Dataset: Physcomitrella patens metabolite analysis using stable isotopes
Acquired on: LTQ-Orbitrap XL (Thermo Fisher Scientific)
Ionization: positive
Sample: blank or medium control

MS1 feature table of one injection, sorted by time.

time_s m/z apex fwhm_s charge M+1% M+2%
2742 235.181 3.5e3 108 - - -
2742 197.681 2.9e3 26 - - -
2742 401.291 2.8e3 199 - - -
2742 402.249 2.8e3 83 - - -
2742 709.515 2.7e3 230 - - -
2745 772.292 9.2e3 232 - - -
2748 482.406 3.2e3 303 - - -
2748 1101.717 3.0e3 32 - - -
2751 620.437 3.4e3 43 - - -
2751 197.684 2.8e3 23 - - -
2753 235.170 2.8e4 14 - - -
2753 850.219 2.9e3 91 - - -
2759 701.476 3.8e3 93 - - -
2765 759.277 1.4e4 286 1 59 -
2765 851.548 7.2e3 277 - - -
2765 576.411 3.8e3 32 - - -
2765 878.576 3.3e3 364 - - -
2765 417.286 3.0e3 111 - - -
2765 680.444 2.9e3 169 - - -
2765 498.291 2.7e3 89 - - -
2768 372.348 6.0e3 17 - - -
2768 573.488 5.3e3 231 - - -
2768 854.578 3.2e3 236 - - -
2777 311.277 7.6e3 394 - - -
2777 625.577 7.5e3 302 - - -
2777 937.862 6.2e3 127 - - -
2777 532.385 3.9e3 41 - - -
2777 683.639 2.8e3 248 - - -
2780 643.588 3.6e4 291 - - -
2780 433.353 5.1e3 257 - - -
2780 920.294 2.9e3 124 - - -
2780 197.689 2.8e3 29 - - -
2782 461.384 9.0e3 345 1 26 -
2788 596.510 5.7e3 77 - - -
2797 655.552 7.4e3 68 1 51 -
2797 408.278 2.9e3 289 - - -
2797 415.343 2.7e3 129 - - -
2800 345.264 2.8e3 57 - - -
2803 406.139 3.3e4 14 1 23 11
2803 298.083 2.9e4 14 - - -
2803 167.056 2.3e4 14 - - -
2803 299.080 1.6e4 14 1 12 -
2803 149.045 1.1e4 17 - - -
2803 224.064 9.3e3 14 - - -
2803 373.099 6.5e3 20 - - -
2803 281.052 6.2e3 8 - - -
2803 248.059 5.3e3 14 - - -
2803 393.106 4.9e3 14 - - -
2803 355.070 4.8e3 23 - - -
2806 197.690 3.2e3 53 - - -
2806 339.339 2.7e3 26 - - -
2808 697.482 3.0e3 67 - - -
2820 758.277 3.0e4 291 - - -
2820 694.497 9.0e3 229 1 43 -
2820 185.117 6.6e3 16 - - -
2820 338.359 5.0e3 50 - - -
2820 312.327 4.9e3 44 - - -
2820 360.275 4.4e3 14 - - -
2820 893.276 4.3e3 246 1 45 -
2820 272.259 4.1e3 19 - - -
2820 531.409 4.0e3 85 - - -
2820 329.278 3.4e3 62 - - -
2820 428.250 3.1e3 27 - - -
2820 129.055 2.7e3 11 - - -
2822 850.545 1.4e4 292 - - -
2822 338.331 7.4e3 27 - - -
2822 597.488 6.5e3 89 - - -
2822 338.326 4.8e3 30 - - -
2822 654.540 3.4e3 174 - - -
2822 415.270 2.8e3 197 - - -
2822 578.511 2.7e3 19 - - -
2825 880.281 2.6e4 334 1 51 -
2825 707.466 1.7e4 102 1 46 -
2825 338.334 1.4e4 44 1 30 -
2825 639.557 1.1e4 412 - - -
2825 462.327 1.0e4 359 - - -
2825 856.244 5.5e3 181 1 28 -
2825 682.635 5.2e3 277 - - -
2825 761.274 4.0e3 180 - - -
2825 671.547 2.9e3 211 - - -
2825 188.618 2.8e3 61 - - -
2825 463.378 2.7e3 33 - - -
2825 188.624 2.7e3 67 - - -
2825 339.354 2.7e3 42 - - -
2828 666.604 2.1e4 237 1 46 -
2828 644.591 1.4e4 291 - - -
2828 370.332 1.0e4 16 - - -
2828 228.196 8.8e3 58 - - -
2828 428.338 8.5e3 406 - - -
2828 891.278 7.6e3 240 - - -
2828 321.316 6.5e3 53 - - -
2828 773.293 5.2e3 217 - - -
2828 367.264 3.8e3 176 - - -
2828 197.693 3.8e3 36 - - -
2828 401.374 3.7e3 16 - - -
2828 188.628 3.2e3 50 - - -
2828 188.629 3.2e3 64 - - -
2828 188.632 3.1e3 64 - - -
2828 188.637 2.9e3 64 - - -
2828 392.314 2.7e3 27 - - -
